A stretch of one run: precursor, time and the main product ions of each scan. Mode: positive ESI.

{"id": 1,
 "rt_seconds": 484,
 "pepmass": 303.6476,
 "m_z": [240.0999, 86.0963, 295.1500, 162.9455, 136.9321, 184.0700, 84.9610, 95.0739, 156.0916, 174.0461, 230.0931, 290.9234, 161.0629, 240.0690, 180.9561, 257.0903, 198.9013, 267.2024, 285.2958, 290.9081, 119.8413, 123.1165, 270.9366, 167.8645, 250.0505, 264.9438, 270.1793, 277.0104, 94.0732, 233.0184, 120.1207, 172.9575, 242.0699, 198.9646, 141.0025],
 "rel_int": [999, 421, 376, 305, 281, 235, 182, 178, 178, 178, 178, 173, 169, 165, 157, 157, 149, 149, 149, 149, 145, 145, 145, 132, 132, 132, 132, 132, 128, 128, 124, 124, 124, 116, 111]}

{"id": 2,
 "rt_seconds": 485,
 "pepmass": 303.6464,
 "m_z": [184.0739, 240.1028, 104.1060, 243.1364, 124.9987, 185.0744, 194.8248, 221.1049, 296.0533, 258.0418, 271.0558, 284.0182, 299.0772, 81.0705, 181.9997, 209.0478, 219.0077, 285.2924, 178.8847, 258.9218, 143.0226, 241.0854, 115.9649, 264.1090, 136.9333, 166.9478, 244.1565, 205.0261, 214.9546, 283.0159, 260.1037, 193.9293, 210.0628, 250.9771, 302.1429, 201.1621],
 "rel_int": [999, 658, 458, 367, 329, 316, 309, 290, 271, 264, 264, 258, 251, 245, 245, 245, 245, 245, 239, 239, 226, 226, 213, 213, 206, 206, 193, 187, 187, 180, 174, 168, 168, 168, 168, 161]}

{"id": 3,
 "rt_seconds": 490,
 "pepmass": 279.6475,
 "m_z": [184.0733, 104.1077, 86.0982, 180.9582, 136.9303, 125.0018, 81.0719, 163.0149, 240.0951, 112.9906, 165.0921, 271.1451, 162.9465, 192.9583, 118.9205, 198.9700, 132.0038, 221.1584, 130.9966, 135.9209, 210.9660, 208.0074, 158.0424, 159.0487, 137.0042, 172.0375, 250.1063, 169.0184, 241.0994, 263.2341],
 "rel_int": [999, 750, 371, 312, 191, 189, 171, 158, 154, 151, 149, 148, 138, 101, 98, 98, 86, 82, 77, 76, 74, 71, 69, 65, 64, 60, 60, 59, 59, 59]}

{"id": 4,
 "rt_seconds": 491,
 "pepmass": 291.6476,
 "m_z": [104.1086, 172.9547, 184.0750, 125.0011, 262.1077, 190.9608, 240.1028, 167.0444, 131.0032, 161.1379, 216.1180, 118.9212, 157.0069, 154.9451, 261.1532, 180.9575, 283.1486, 135.0858, 198.9650, 166.0605, 275.0732, 125.1318, 158.0321, 177.0479, 181.0209, 92.0598, 215.0565, 156.0966, 237.2224, 258.0336, 176.9581, 188.9307, 211.8340, 241.0992],
 "rel_int": [999, 525, 474, 394, 328, 314, 314, 300, 295, 295, 286, 272, 267, 235, 225, 216, 216, 211, 202, 192, 192, 178, 174, 174, 174, 169, 160, 155, 155, 155, 150, 150, 150, 150]}

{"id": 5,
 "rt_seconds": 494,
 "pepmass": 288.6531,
 "m_z": [240.1020, 184.0745, 162.9478, 264.0788, 167.1119, 148.0365, 118.9171, 269.1584, 123.1192, 167.0500, 256.1204, 206.1264, 280.1368, 240.0663, 277.1571, 122.9151, 201.0692, 218.8644, 240.2410, 276.0551, 177.0930, 265.1864, 158.0419, 192.9550, 269.1933, 256.0029, 279.1332, 234.2256, 243.0031, 251.1988, 138.0095, 166.0655, 241.1059, 136.9272, 167.1539],
 "rel_int": [999, 487, 256, 235, 226, 205, 196, 192, 188, 175, 171, 162, 162, 158, 154, 145, 145, 145, 145, 145, 141, 141, 137, 137, 132, 128, 128, 124, 124, 124, 120, 120, 120, 115, 115]}

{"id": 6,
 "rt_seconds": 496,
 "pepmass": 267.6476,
 "m_z": [184.0745, 240.0997, 181.0248, 112.9915, 104.1086, 185.0775, 86.0924, 211.1341, 226.0139, 151.0768, 158.0411, 184.1108, 109.1033, 216.9769, 130.0313, 121.0201, 125.1375, 133.1006, 211.0921, 161.0638, 136.1212, 242.1105, 252.1785, 167.0261, 86.9792, 228.9763, 125.0026, 180.9646, 219.8572],
 "rel_int": [999, 863, 297, 227, 172, 149, 136, 128, 128, 123, 120, 117, 115, 110, 102, 94, 94, 94, 94, 89, 86, 86, 83, 81, 78, 76, 73, 73, 73]}

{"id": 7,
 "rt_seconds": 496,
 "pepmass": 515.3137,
 "m_z": [313.2748, 515.3132, 184.0733, 459.2469, 146.9813, 240.0989, 314.2801, 441.1830, 125.0002, 181.0274, 496.2852, 123.0416, 458.7274, 277.0839, 290.0138, 430.0891, 294.9164, 410.1589, 468.1682, 166.0611, 104.1058, 164.9952, 283.9146, 296.1552, 500.2331, 331.1735, 239.0000, 474.1125, 491.1863, 280.1111, 241.0972, 358.0278, 423.2011, 480.3376, 513.7486, 92.0698],
 "rel_int": [999, 829, 436, 420, 395, 213, 185, 129, 118, 104, 100, 99, 88, 82, 77, 77, 75, 74, 74, 72, 70, 70, 70, 70, 70, 68, 66, 66, 66, 65, 63, 63, 63, 63, 63, 61]}

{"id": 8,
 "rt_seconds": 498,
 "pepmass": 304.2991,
 "m_z": [304.2983, 243.1445, 302.2177, 302.0946, 84.9588, 274.0210, 271.9071, 230.9371, 95.0866, 302.2392, 201.9292, 263.8338, 240.0973, 91.0570, 244.0476, 168.1102, 284.8546, 135.9300, 256.2646, 162.0071, 198.1384, 210.8699, 160.9228, 203.0226, 262.1187, 297.8189, 127.0934, 261.9626, 270.9975, 212.2364, 284.1799, 275.9149, 289.0849, 249.0561, 133.9736, 245.1434],
 "rel_int": [999, 173, 140, 124, 122, 110, 106, 103, 95, 92, 90, 90, 88, 83, 79, 77, 77, 74, 74, 72, 72, 70, 67, 67, 67, 65, 63, 63, 63, 61, 61, 59, 56, 54, 52, 52]}

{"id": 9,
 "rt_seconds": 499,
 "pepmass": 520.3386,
 "m_z": [184.0735, 520.3377, 104.1086, 518.3360, 86.0990, 125.0001, 498.5094, 507.4962, 146.9851, 502.3220, 227.1060, 203.0257, 113.0624, 208.0380, 403.2191, 339.0930, 180.9991, 185.0868, 479.1202, 459.2633, 191.0220, 145.0399, 182.1241, 261.0498, 300.9735, 281.1567, 467.1897, 407.1603, 355.1521, 486.2700, 501.1006, 119.0861, 135.0782, 186.0809, 219.0345, 487.5027],
 "rel_int": [999, 896, 251, 160, 98, 92, 69, 69, 65, 62, 60, 56, 55, 55, 55, 54, 53, 53, 53, 51, 50, 48, 48, 48, 47, 46, 46, 44, 43, 43, 43, 42, 42, 42, 42, 42]}

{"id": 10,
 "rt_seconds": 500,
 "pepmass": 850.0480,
 "m_z": [807.9999, 809.0020, 850.0529, 254.9691, 184.0693, 404.2278, 212.9180, 583.9908, 191.0206, 782.2318, 431.9465, 123.0828, 677.9816, 124.9979, 726.0554, 379.9339, 658.6561, 809.2747, 186.1406, 376.8560, 189.9424, 590.0443, 365.1459, 498.2421, 726.2456, 627.3065, 838.2994, 196.9473, 291.9399, 663.2752, 790.7165, 207.0674, 762.1619, 783.0211, 527.1183, 809.3136],
 "rel_int": [999, 518, 236, 160, 134, 130, 110, 110, 95, 95, 93, 91, 91, 85, 85, 83, 83, 83, 81, 81, 79, 79, 77, 77, 77, 73, 73, 71, 71, 71, 71, 69, 69, 69, 67, 65]}

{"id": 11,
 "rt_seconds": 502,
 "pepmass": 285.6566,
 "m_z": [184.0740, 104.1071, 112.9914, 136.9303, 243.1341, 240.1041, 180.9612, 86.1002, 185.0759, 244.0267, 244.1363, 244.2560, 265.1311, 208.0082, 187.9368, 228.9797, 162.9500, 166.0671, 267.7530, 100.0752, 216.9768, 258.0366, 189.1340, 233.9810, 268.1491, 178.0520, 256.1252, 256.2341, 149.0138, 273.0121, 188.0562],
 "rel_int": [999, 860, 547, 386, 340, 333, 250, 231, 198, 198, 188, 162, 162, 139, 132, 132, 129, 122, 122, 119, 119, 119, 115, 115, 115, 112, 112, 112, 109, 109, 105]}

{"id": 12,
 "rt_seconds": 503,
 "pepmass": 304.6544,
 "m_z": [91.0525, 158.0240, 231.0954, 144.9665, 184.0750, 105.1171, 125.0947, 125.9500, 245.0282, 303.1271, 173.0115, 258.1410, 296.0572, 122.0619, 239.2423, 193.9407, 231.9272, 254.0354, 104.1081, 282.9639],
 "rel_int": [999, 934, 773, 644, 612, 596, 548, 548, 532, 532, 500, 500, 451, 403, 403, 387, 387, 371, 355, 290]}

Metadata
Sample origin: Mus musculus
MS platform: maXis 4G
Run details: dose: undiluted; setting: germ-free; material: peripheral blood plasma; extract: methanol
Dataset: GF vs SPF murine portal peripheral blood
